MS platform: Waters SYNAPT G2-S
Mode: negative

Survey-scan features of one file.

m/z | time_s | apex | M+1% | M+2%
351.008 | 346 | 4.7e2 | - | -
373.144 | 346 | 4.4e2 | - | -
380.034 | 346 | 3.2e2 | - | -
579.117 | 346 | 3.0e2 | - | -
212.003 | 346 | 3.0e2 | - | -
443.193 | 347 | 2.4e3 | - | -
119.050 | 347 | 1.1e3 | - | -
197.118 | 347 | 6.0e2 | - | -
452.958 | 347 | 5.9e2 | - | -
577.124 | 347 | 3.6e2 | - | -
195.046 | 347 | 2.9e2 | - | -
429.214 | 348 | 3.3e3 | - | -
363.167 | 348 | 2.7e3 | 25 | -
359.172 | 348 | 2.4e3 | - | -
373.151 | 348 | 1.7e3 | - | -
459.223 | 348 | 1.4e3 | - | -
354.990 | 348 | 1.2e3 | - | -
439.162 | 348 | 1.1e3 | - | -
486.182 | 348 | 9.0e2 | - | -
242.997 | 348 | 4.7e2 | - | -
637.144 | 348 | 3.9e2 | - | -
282.136 | 348 | 3.8e2 | - | -
405.175 | 348 | 3.5e2 | - | -
1003.203 | 348 | 3.5e2 | - | -
287.186 | 349 | 2.9e3 | - | -
271.155 | 349 | 1.6e3 | - | -
1105.543 | 349 | 9.0e2 | 30 | -
295.131 | 349 | 5.0e2 | - | -
218.020 | 349 | 3.0e2 | - | -
677.305 | 350 | 5.5e3 | 74 | -
459.235 | 350 | 1.5e3 | - | -
429.178 | 350 | 1.3e3 | - | -
408.012 | 350 | 1.2e3 | - | -
442.153 | 350 | 7.5e2 | - | -
361.189 | 350 | 5.2e2 | - | -
225.150 | 350 | 3.2e2 | - | -
399.206 | 350 | 3.1e2 | - | -
269.046 | 351 | 5.6e3 | 18 | -
432.226 | 351 | 2.6e3 | - | -
491.121 | 351 | 2.6e3 | - | -
431.229 | 351 | 1.8e3 | - | -
654.301 | 351 | 1.3e3 | 45 | -
525.156 | 351 | 1.2e3 | - | -
401.146 | 351 | 9.8e2 | - | -
405.075 | 351 | 6.2e2 | - | -
379.013 | 351 | 4.8e2 | - | -
575.086 | 351 | 4.7e2 | - | -
539.177 | 351 | 3.5e2 | - | -
477.106 | 351 | 3.0e2 | - | -
269.176 | 352 | 2.9e3 | - | -
245.140 | 352 | 2.4e3 | - | -
321.063 | 352 | 2.4e3 | - | -
287.151 | 352 | 1.9e3 | - | -
441.181 | 352 | 1.7e3 | - | -
157.123 | 352 | 1.6e3 | - | -
477.142 | 352 | 1.4e3 | - | -
239.069 | 352 | 1.3e3 | - | -
343.045 | 352 | 1.1e3 | - | -
362.165 | 352 | 1.1e3 | - | -
463.164 | 352 | 9.1e2 | - | -
397.149 | 352 | 9.0e2 | - | -
273.171 | 352 | 8.6e2 | - | -
427.198 | 352 | 6.2e2 | - | -
365.030 | 352 | 6.2e2 | - | -
529.066 | 352 | 5.0e2 | - | -
461.240 | 352 | 4.7e2 | - | -
421.239 | 352 | 3.3e2 | - | -
317.107 | 352 | 3.2e2 | - | -
503.084 | 353 | 4.3e3 | - | -
676.339 | 353 | 3.0e3 | - | -
801.336 | 353 | 2.4e3 | 47 | -
557.135 | 353 | 2.1e3 | 41 | -
553.103 | 353 | 2.1e3 | - | -
217.018 | 353 | 2.0e3 | - | -
268.038 | 353 | 1.6e3 | - | -
285.066 | 353 | 1.5e3 | - | -
175.024 | 353 | 1.5e3 | - | -
417.214 | 353 | 1.3e3 | - | -
301.038 | 353 | 1.1e3 | - | -
113.024 | 353 | 1.0e3 | - | -
495.225 | 353 | 9.0e2 | 50 | -
725.350 | 353 | 8.8e2 | - | -
475.090 | 353 | 8.1e2 | - | -
561.142 | 353 | 6.8e2 | - | -
302.107 | 353 | 5.6e2 | - | -
456.147 | 353 | 5.4e2 | - | -
417.121 | 353 | 5.3e2 | - | -
409.004 | 353 | 4.6e2 | - | -
225.057 | 353 | 3.5e2 | - | -
237.123 | 353 | 3.1e2 | - | -
287.187 | 354 | 1.6e3 | - | -
403.198 | 354 | 1.6e3 | - | -
211.098 | 354 | 1.1e3 | - | -
333.156 | 354 | 1.1e3 | - | -
381.159 | 354 | 7.9e2 | - | -
370.984 | 354 | 6.1e2 | - | -
292.123 | 354 | 5.8e2 | - | -
379.177 | 354 | 5.2e2 | - | -
295.156 | 354 | 4.6e2 | - | -
607.132 | 354 | 3.8e2 | - | -
555.115 | 354 | 3.4e2 | - | -
348.147 | 354 | 3.2e2 | - | -
199.997 | 354 | 3.1e2 | - | -
411.168 | 354 | 2.9e2 | - | -
427.161 | 355 | 3.6e3 | - | -
407.175 | 355 | 3.1e3 | - | -
284.151 | 355 | 2.6e3 | - | -
404.175 | 355 | 2.3e3 | 30 | 13
445.245 | 355 | 2.1e3 | 27 | -
389.182 | 355 | 1.4e3 | - | -
137.024 | 355 | 1.4e3 | - | -
185.118 | 355 | 1.3e3 | - | -
268.156 | 355 | 1.1e3 | - | -
397.188 | 355 | 1.0e3 | - | -
332.154 | 355 | 9.7e2 | - | -
363.203 | 355 | 9.4e2 | - | -
433.207 | 355 | 8.8e2 | - | -
227.128 | 355 | 7.9e2 | - | -
480.100 | 355 | 6.5e2 | - | -
273.076 | 355 | 6.1e2 | - | -
365.165 | 355 | 5.0e2 | - | -
350.168 | 355 | 4.4e2 | - | -
409.151 | 355 | 3.5e2 | - | -
405.025 | 355 | 3.5e2 | - | -
384.148 | 355 | 3.4e2 | - | -
320.151 | 357 | 4.9e3 | - | -
413.183 | 357 | 1.5e3 | - | -
242.140 | 357 | 1.5e3 | - | -
508.223 | 357 | 1.4e3 | - | -
281.104 | 357 | 1.4e3 | - | -
306.996 | 357 | 9.2e2 | - | -
392.173 | 357 | 8.2e2 | - | -
305.015 | 357 | 5.8e2 | - | -
325.094 | 357 | 5.7e2 | - | -
225.113 | 357 | 5.6e2 | - | -
265.145 | 357 | 4.9e2 | - | -
253.145 | 357 | 4.4e2 | - | -
525.236 | 357 | 3.9e2 | - | -
203.082 | 357 | 3.8e2 | - | -
573.130 | 357 | 2.9e2 | - | -
303.218 | 358 | 3.5e3 | - | -
429.214 | 358 | 2.8e3 | 21 | -
373.187 | 358 | 2.2e3 | - | -
677.306 | 358 | 2.1e3 | - | -
453.178 | 358 | 1.7e3 | - | -
390.196 | 358 | 1.2e3 | - | -
456.988 | 358 | 1.2e3 | 17 | -
345.156 | 358 | 1.0e3 | - | -
425.182 | 358 | 1.0e3 | - | -
463.126 | 358 | 8.8e2 | - | -
301.145 | 358 | 8.6e2 | - | -
342.112 | 358 | 8.0e2 | - | -
399.166 | 358 | 5.2e2 | - | -
181.054 | 358 | 3.6e2 | - | -
442.183 | 358 | 3.3e2 | - | -
299.056 | 359 | 5.2e3 | - | -
267.124 | 359 | 2.8e3 | - | -
321.062 | 359 | 2.3e3 | - | -
349.167 | 359 | 1.4e3 | - | -
240.124 | 359 | 1.3e3 | - | -
284.035 | 359 | 1.3e3 | - | -
183.103 | 359 | 1.2e3 | - | -
359.169 | 359 | 1.1e3 | - | -
447.094 | 359 | 7.7e2 | - | -
353.033 | 359 | 7.4e2 | - | -
193.035 | 359 | 6.8e2 | - | -
381.028 | 359 | 6.1e2 | - | -
229.143 | 359 | 5.7e2 | - | -
423.170 | 359 | 4.3e2 | - | -
245.013 | 359 | 3.2e2 | - | -
199.134 | 360 | 4.2e3 | - | -
155.107 | 360 | 3.2e3 | - | -
525.036 | 360 | 1.9e3 | 25 | -
403.161 | 360 | 1.7e3 | - | -
303.145 | 360 | 1.3e3 | - | -
275.006 | 360 | 1.1e3 | - | -
797.157 | 360 | 9.8e2 | - | -
378.160 | 360 | 9.2e2 | - | -
455.190 | 360 | 7.7e2 | - | -
315.181 | 360 | 6.5e2 | - | -
461.109 | 360 | 5.8e2 | - | -
555.046 | 360 | 5.8e2 | - | -
395.045 | 360 | 5.8e2 | - | -
443.229 | 360 | 4.3e2 | - | -
471.087 | 360 | 4.0e2 | - | -
543.046 | 360 | 3.9e2 | - | -
541.031 | 360 | 3.9e2 | - | -
330.138 | 360 | 3.5e2 | - | -
285.080 | 361 | 3.2e3 | 13 | -
332.117 | 361 | 2.8e3 | 15 | -
507.153 | 361 | 1.6e3 | - | -
285.171 | 361 | 1.6e3 | - | -
321.093 | 361 | 1.1e3 | - | -
197.155 | 361 | 1.1e3 | - | -
455.193 | 361 | 9.1e2 | - | -
267.160 | 361 | 8.9e2 | - | -
199.097 | 361 | 8.0e2 | - | -
305.018 | 361 | 7.2e2 | - | -
257.048 | 361 | 6.9e2 | - | -
401.184 | 361 | 6.5e2 | - | -
355.140 | 361 | 6.4e2 | - | -
405.214 | 361 | 6.0e2 | - | -
297.137 | 361 | 3.6e2 | - | -
271.061 | 362 | 5.0e3 | 29 | -
198.113 | 362 | 4.2e3 | - | -
388.180 | 362 | 3.9e3 | 27 | -
367.050 | 362 | 3.7e3 | - | -
513.072 | 362 | 2.5e3 | - | -
281.140 | 362 | 2.5e3 | 19 | -
364.180 | 362 | 2.3e3 | - | -
200.129 | 362 | 2.0e3 | - | -
451.219 | 362 | 2.0e3 | - | -
250.112 | 362 | 1.7e3 | - | -
269.139 | 362 | 1.4e3 | - | -
230.140 | 362 | 1.4e3 | - | -
284.151 | 362 | 1.4e3 | - | -
367.176 | 362 | 1.1e3 | - | -
527.050 | 362 | 1.1e3 | 32 | -
423.077 | 362 | 7.8e2 | - | -
270.170 | 362 | 7.5e2 | - | -
415.197 | 362 | 7.3e2 | - | -
180.913 | 362 | 6.6e2 | - | -
344.155 | 362 | 6.0e2 | - | -
341.125 | 362 | 5.3e2 | - | -
379.086 | 362 | 5.1e2 | - | -
367.013 | 363 | 3.0e3 | 14 | -
346.134 | 363 | 2.6e3 | 22 | -
431.229 | 363 | 2.1e3 | - | -
409.187 | 363 | 1.5e3 | - | -
273.170 | 363 | 1.4e3 | - | -
495.225 | 363 | 1.1e3 | - | -
397.095 | 363 | 9.7e2 | - | -
255.161 | 363 | 8.9e2 | - | -
313.166 | 363 | 8.9e2 | - | -
283.155 | 363 | 6.6e2 | - | -
377.180 | 363 | 6.2e2 | - | -
373.187 | 364 | 2.5e3 | 21 | -
385.187 | 364 | 2.2e3 | - | -
475.088 | 364 | 1.8e3 | - | -
375.203 | 364 | 1.2e3 | - | -
402.171 | 365 | 4.3e3 | - | -
387.167 | 365 | 3.3e3 | - | -
457.207 | 365 | 9.8e2 | - | -
441.134 | 365 | 6.7e2 | - | -
441.104 | 365 | 6.5e2 | - | -
440.959 | 365 | 6.3e2 | - | -
698.310 | 366 | 2.2e3 | 50 | -
438.723 | 366 | 8.3e2 | - | -
435.219 | 366 | 7.6e2 | - | -
213.113 | 367 | 3.2e3 | - | -
439.017 | 367 | 1.1e3 | - | -
439.038 | 367 | 8.9e2 | - | -
690.173 | 367 | 7.9e2 | - | -
690.198 | 367 | 7.3e2 | - | -
445.198 | 367 | 6.7e2 | - | -
909.436 | 367 | 6.6e2 | - | -
439.251 | 367 | 6.1e2 | - | -
196.098 | 367 | 5.6e2 | - | -
688.741 | 367 | 3.6e2 | - | -
438.997 | 369 | 1.8e3 | - | -
439.121 | 369 | 1.2e3 | - | -
437.804 | 369 | 1.0e3 | - | -
438.034 | 369 | 8.4e2 | - | -
445.053 | 369 | 7.6e2 | - | -
437.944 | 369 | 6.9e2 | - | -
909.554 | 369 | 6.5e2 | - | -
437.824 | 369 | 6.4e2 | 73 | -
438.975 | 369 | 6.4e2 | - | -
445.087 | 369 | 4.5e2 | - | -
689.735 | 369 | 4.5e2 | - | -
439.177 | 370 | 1.1e3 | - | -
690.376 | 370 | 1.0e3 | - | -
437.929 | 370 | 9.8e2 | - | -
439.166 | 370 | 7.6e2 | - | -
438.814 | 370 | 7.5e2 | - | -
690.578 | 370 | 6.9e2 | - | -
909.353 | 370 | 6.9e2 | - | -
439.088 | 370 | 6.5e2 | - | -
690.099 | 370 | 5.3e2 | - | -
690.315 | 370 | 4.8e2 | - | -
914.335 | 370 | 4.3e2 | - | -
437.992 | 371 | 9.0e2 | - | -
445.208 | 371 | 6.1e2 | - | -
339.033 | 371 | 5.2e2 | - | -
439.373 | 371 | 5.2e2 | - | -
359.171 | 372 | 3.1e3 | - | -
273.170 | 372 | 1.4e3 | - | -
459.322 | 372 | 5.4e2 | - | -
431.229 | 373 | 4.7e3 | - | -
381.160 | 373 | 2.5e3 | - | -
201.114 | 374 | 2.6e3 | - | -
387.167 | 374 | 1.8e3 | - | -
419.229 | 375 | 3.1e3 | - | -
284.151 | 375 | 6.6e2 | - | -
392.136 | 376 | 1.8e3 | - | -
255.160 | 376 | 1.6e3 | - | -
475.127 | 376 | 1.5e3 | - | -
301.203 | 376 | 7.8e2 | - | -
347.171 | 376 | 7.1e2 | - | -
333.150 | 376 | 7.0e2 | - | -
162.023 | 376 | 4.7e2 | - | -
577.250 | 377 | 2.9e3 | 26 | -
352.122 | 377 | 1.2e3 | - | -
257.176 | 377 | 1.1e3 | - | -
445.245 | 377 | 7.8e2 | - | -
135.045 | 377 | 5.7e2 | - | -
204.032 | 377 | 3.9e2 | - | -
1189.563 | 377 | 3.5e2 | - | -
456.967 | 377 | 3.4e2 | - | -
528.055 | 377 | 2.9e2 | - | -
475.089 | 378 | 2.2e3 | - | -
263.006 | 378 | 2.1e3 | - | -
241.087 | 378 | 2.0e3 | 27 | -
371.133 | 378 | 1.8e3 | - | -
399.166 | 378 | 1.1e3 | - | -
665.079 | 378 | 9.6e2 | - | -
245.049 | 378 | 8.6e2 | - | -
393.066 | 378 | 8.4e2 | - | -
121.029 | 378 | 7.6e2 | - | -
427.161 | 378 | 7.5e2 | - | -
329.120 | 378 | 5.6e2 | - | -
407.135 | 378 | 5.0e2 | - | -
185.117 | 378 | 3.2e2 | - | -
458.244 | 378 | 2.9e2 | - | -
271.155 | 379 | 2.0e3 | - | -
385.187 | 379 | 1.9e3 | - | -
375.203 | 379 | 1.8e3 | - | -
411.166 | 379 | 1.3e3 | - | -
319.049 | 379 | 9.7e2 | - | -
417.214 | 379 | 8.6e2 | - | -
332.154 | 379 | 6.2e2 | - | -
361.188 | 379 | 6.2e2 | - | -
119.050 | 379 | 4.6e2 | - | -
389.033 | 379 | 3.3e2 | - | -
212.129 | 381 | 4.7e3 | - | -
200.129 | 381 | 4.4e3 | - | -
563.272 | 381 | 2.6e3 | - | -
329.161 | 381 | 2.1e3 | - | -
292.123 | 381 | 1.9e3 | - | -
440.995 | 381 | 1.5e3 | - | -
495.225 | 381 | 1.4e3 | 38 | -
196.098 | 381 | 1.2e3 | - | -
343.026 | 381 | 1.2e3 | - | -
497.201 | 381 | 5.7e2 | - | -
256.156 | 381 | 4.9e2 | - | -
594.281 | 381 | 4.9e2 | - | -
366.002 | 381 | 4.4e2 | - | -
147.045 | 381 | 3.3e2 | - | -
175.025 | 382 | 5.7e3 | - | -
113.024 | 382 | 4.4e3 | - | -
282.135 | 382 | 2.9e3 | - | -
334.166 | 382 | 2.2e3 | - | -
447.122 | 382 | 1.3e3 | - | -
297.171 | 382 | 1.1e3 | - | -
348.148 | 382 | 8.7e2 | - | -
349.133 | 382 | 5.1e2 | - | -
377.071 | 383 | 4.1e3 | 24 | 6
304.122 | 383 | 3.0e3 | - | -
359.171 | 383 | 2.9e3 | - | -
215.129 | 383 | 2.5e3 | - | -
455.193 | 383 | 1.5e3 | - | -
149.061 | 383 | 1.4e3 | - | -
193.035 | 383 | 1.2e3 | - | -
399.203 | 383 | 9.6e2 | - | -
433.209 | 383 | 9.1e2 | - | -
240.124 | 383 | 8.3e2 | - | -
351.006 | 384 | 4.2e3 | - | -
389.183 | 384 | 1.0e3 | - | -
459.225 | 384 | 8.6e2 | - | -
491.288 | 384 | 5.7e2 | - | -
179.055 | 384 | 4.3e2 | - | -
296.186 | 384 | 3.4e2 | - | -
245.011 | 384 | 3.0e2 | - | -
483.186 | 385 | 3.1e3 | - | -
364.181 | 385 | 2.0e3 | - | -
457.208 | 385 | 1.5e3 | - | -
249.116 | 385 | 1.4e3 | - | -
447.189 | 385 | 8.3e2 | - | -
276.126 | 385 | 5.3e2 | - | -
555.048 | 385 | 5.0e2 | - | -
297.114 | 385 | 3.7e2 | - | -
161.100 | 386 | 3.8e3 | - | -
431.229 | 386 | 2.0e3 | - | -
512.269 | 386 | 1.7e3 | - | -
475.088 | 386 | 1.6e3 | - | -
358.133 | 386 | 1.6e3 | - | -
470.187 | 386 | 1.5e3 | - | -
731.387 | 386 | 9.1e2 | - | -
307.031 | 386 | 7.8e2 | - | -
310.166 | 386 | 6.6e2 | - | -
423.167 | 386 | 6.3e2 | - | -
163.040 | 386 | 6.2e2 | - | -
274.112 | 386 | 4.8e2 | - | -
225.055 | 386 | 3.5e2 | - | -
475.123 | 386 | 3.0e2 | - | -
329.161 | 387 | 3.5e3 | - | -
283.061 | 387 | 2.7e3 | - | -
379.014 | 387 | 8.6e2 | - | -
515.157 | 387 | 8.4e2 | - | -
164.071 | 387 | 8.2e2 | - | -
